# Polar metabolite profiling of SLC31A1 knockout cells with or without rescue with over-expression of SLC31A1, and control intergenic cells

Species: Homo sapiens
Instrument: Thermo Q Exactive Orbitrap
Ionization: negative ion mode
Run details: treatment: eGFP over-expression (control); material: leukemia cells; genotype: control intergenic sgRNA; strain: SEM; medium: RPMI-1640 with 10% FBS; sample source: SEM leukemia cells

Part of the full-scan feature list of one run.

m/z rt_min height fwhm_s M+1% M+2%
294.993 12.31 8.1e6 13 6 3
111.009 12.31 5.5e6 15 5 -
94.981 12.34 2.8e7 18 - -
481.977 12.42 7.5e6 12 10 3
194.906 12.72 1.5e7 31 - -
94.981 12.74 2.9e7 21 - -
116.983 12.74 5.6e6 11 - -
272.883 12.77 9.1e6 29 - -
197.986 12.80 1.8e8 37 8 5
153.997 12.80 1.4e8 41 6 5
297.912 12.80 7.5e6 42 15 5
106.996 12.83 2.1e7 37 7 4
123.999 12.83 1.3e7 39 - -
521.984 13.10 6.1e6 13 13 -
543.952 13.10 3.7e6 15 - -
116.983 13.15 4.0e7 23 4 -
94.981 13.29 2.7e7 11 - -
94.981 13.45 2.8e7 11 - -
347.026 13.59 6.3e6 16 14 3
320.062 13.72 6.8e7 12 12 2
302.052 13.72 3.5e7 12 12 2
240.051 13.72 5.8e6 12 10 2
419.988 13.72 4.9e6 11 19 -
94.981 13.80 2.9e7 6 - -
140.983 13.91 4.1e6 11 6 -
94.981 13.99 2.9e7 11 - -
172.958 14.10 4.2e6 57 - -
173.104 14.13 1.3e7 21 6 -
94.981 14.18 2.6e7 6 - -
94.981 14.23 3.0e7 10 - -
116.928 14.23 4.9e6 125 - -
94.981 14.48 2.8e7 13 - -
195.906 14.48 5.5e6 214 8 3
94.981 14.69 2.8e7 15 - -
194.906 14.78 3.3e7 214 - -
272.883 14.78 1.9e7 151 - -
273.883 14.78 3.9e6 146 - -
94.981 14.83 2.8e7 7 - -
94.981 14.91 2.9e7 8 - -
94.981 14.99 2.8e7 13 - -
94.981 15.19 2.9e7 13 - -
128.035 15.19 7.9e6 67 - -
94.981 15.54 2.8e7 11 - -
410.960 15.70 2.3e7 20 16 8
94.981 15.73 2.8e7 10 - -
94.981 15.81 2.8e7 10 - -
153.997 15.81 6.7e6 31 - -
94.981 16.14 2.8e7 13 - -
94.981 16.30 2.8e7 20 - -
128.035 16.30 6.2e6 49 - -
153.997 16.38 6.8e6 57 - -
94.981 16.74 2.8e7 11 0 -
94.981 16.90 2.8e7 16 - -
94.981 17.15 2.7e7 8 - -
128.035 17.26 5.5e6 41 - -
153.997 17.34 6.3e6 140 - -
94.981 17.45 2.4e7 21 - -
162.960 17.58 3.9e7 5 - -
80.012 17.64 6.6e6 8 - -
96.988 17.69 4.1e6 10 - -
80.012 17.72 1.0e7 5 - -
228.932 17.82 1.7e8 30 2 -
367.882 17.82 3.8e7 22 - -
347.886 17.82 3.6e7 23 - -
665.779 17.82 1.1e7 17 11 -
559.814 17.82 7.6e6 19 12 -
202.952 17.82 7.1e6 32 - -
401.871 17.82 6.9e6 24 37 9
335.899 17.82 5.7e6 25 - -
612.797 17.84 3.4e7 22 8 3
632.793 17.84 1.0e7 18 - -
162.960 17.85 1.6e8 25 1 -
480.853 17.85 1.1e7 23 - -
738.758 17.85 8.5e6 19 - -
791.740 17.85 6.2e6 19 12 -
844.721 17.85 4.9e6 21 18 -
758.754 17.85 4.3e6 22 - -
864.718 17.85 4.1e6 21 11 -
145.983 17.85 3.8e6 32 - -
877.707 17.85 3.8e6 19 13 -
334.896 17.88 1.4e8 26 - -
400.868 17.88 1.4e8 25 - -
268.924 17.88 7.2e7 28 3 2
294.903 17.88 6.9e7 27 4 -
440.860 17.88 6.6e7 25 5 3
122.967 17.88 5.5e7 33 1 -
188.939 17.88 4.7e7 32 3 1
100.986 17.88 3.7e7 37 - -
546.825 17.88 3.1e7 22 - -
506.832 17.88 2.9e7 25 - -
824.726 17.88 2.4e7 21 - -
312.914 17.88 1.7e7 26 - -
718.761 17.88 1.4e7 21 - -
94.981 17.88 1.2e7 6 - -
930.689 17.88 1.2e7 21 12 6
685.775 17.88 1.1e7 17 - -
80.012 17.88 1.0e7 14 - -
368.384 17.88 3.8e6 21 59 -
652.789 17.89 6.4e6 22 8 -
140.978 17.90 1.8e7 33 - -
166.957 17.90 1.7e7 33 3 -
206.950 17.90 1.4e7 33 4 -
184.968 17.90 1.3e7 33 3 -
771.743 17.90 6.8e6 19 14 -
144.975 17.90 3.6e6 37 - -
408.855 18.09 4.2e6 8 10 -
522.806 18.11 5.1e6 8 7 9
310.877 18.14 2.1e7 10 4 7
350.870 18.14 1.9e7 11 4 7
416.842 18.14 1.8e7 10 5 6
456.835 18.14 9.9e6 10 5 7
116.959 18.14 5.8e6 6 - -
284.898 18.17 3.7e6 10 3 7
244.905 18.19 3.2e7 12 3 7
366.844 18.19 1.0e7 10 4 13
432.816 18.19 9.4e6 8 5 14
472.808 18.19 5.3e6 8 4 13
204.913 18.22 2.7e7 16 3 7
178.934 18.22 1.8e7 16 2 7
326.851 18.22 1.3e7 11 3 14
448.790 18.25 4.8e6 11 5 22
260.879 18.27 1.8e7 13 2 16
138.941 18.27 1.2e7 18 1 7
342.825 18.27 8.8e6 11 4 22
182.931 18.27 7.8e6 19 - -
382.818 18.27 6.4e6 11 4 21
220.887 18.30 2.8e7 16 2 14
276.853 18.32 1.0e7 13 3 23
139.975 18.33 1.1e7 24 - -
116.959 18.35 1.8e7 24 1 8
95.986 18.35 1.0e7 19 - -
358.799 18.35 4.1e6 14 4 28
160.949 18.38 5.7e6 21 - -
236.861 18.41 1.2e7 15 2 20
198.905 18.41 5.0e6 19 - -
94.981 18.65 1.5e7 8 - -
94.981 18.85 1.8e7 13 - -
94.981 18.96 1.8e7 12 - -
94.981 19.39 1.9e7 15 - -
94.981 19.64 1.9e7 16 - -
